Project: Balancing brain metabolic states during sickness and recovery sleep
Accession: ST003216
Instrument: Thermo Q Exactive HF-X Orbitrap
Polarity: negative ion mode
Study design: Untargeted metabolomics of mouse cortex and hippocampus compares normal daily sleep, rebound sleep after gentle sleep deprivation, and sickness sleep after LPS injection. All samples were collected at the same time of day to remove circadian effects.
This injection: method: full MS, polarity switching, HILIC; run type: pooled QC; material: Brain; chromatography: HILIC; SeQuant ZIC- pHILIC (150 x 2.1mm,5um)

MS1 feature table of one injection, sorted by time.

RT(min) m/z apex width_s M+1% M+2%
14.28 143.1076 3.7e6 9 - -
14.28 174.9524 1.4e6 22 - -
14.28 156.9424 4.2e5 35 - -
14.28 350.9079 4.1e5 17 - -
14.31 78.9590 4.6e6 8 - -
14.31 101.0607 4.2e6 9 - -
14.31 196.9385 1.3e6 137 - -
14.31 174.9383 1.1e6 7 - -
14.31 85.0295 7.2e5 25 - -
14.31 156.9306 3.5e5 9 - -
14.33 966.7965 3.5e5 63 - -
14.33 165.0192 3.1e5 60 - -
14.35 87.0451 3.3e6 10 - -
14.35 174.9634 4.8e5 9 - -
14.37 96.9696 2.5e6 7 - -
14.37 174.9369 8.9e5 13 - -
14.39 78.9590 4.2e6 9 - -
14.39 174.9749 1.2e6 11 - -
14.39 156.9619 3.7e5 16 - -
14.41 129.0920 2.6e6 5 - -
14.43 101.0607 4.2e6 9 - -
14.43 138.0196 3.8e6 7 - -
14.46 143.1077 3.5e6 10 - -
14.46 166.9936 1.5e6 27 - -
14.46 85.0295 7.5e5 63 - -
14.48 93.0345 4.7e6 19 - -
14.48 96.9696 2.7e6 9 - -
14.48 726.7948 2.6e6 103 - -
14.48 73.0295 2.5e6 11 - -
14.48 171.1391 1.8e6 55 - -
14.48 214.9366 1.4e6 18 - -
14.48 89.0244 1.4e6 12 - -
14.50 129.0920 2.7e6 10 - -
14.50 115.0400 1.0e6 201 - -
14.54 129.0556 5.3e5 526 - -
14.56 219.1754 3.9e6 13 - -
14.56 143.0713 3.6e5 278 - -
14.56 281.2486 3.5e5 4 - -
14.58 78.9590 4.2e6 16 - -
14.58 174.9383 1.0e6 8 - -
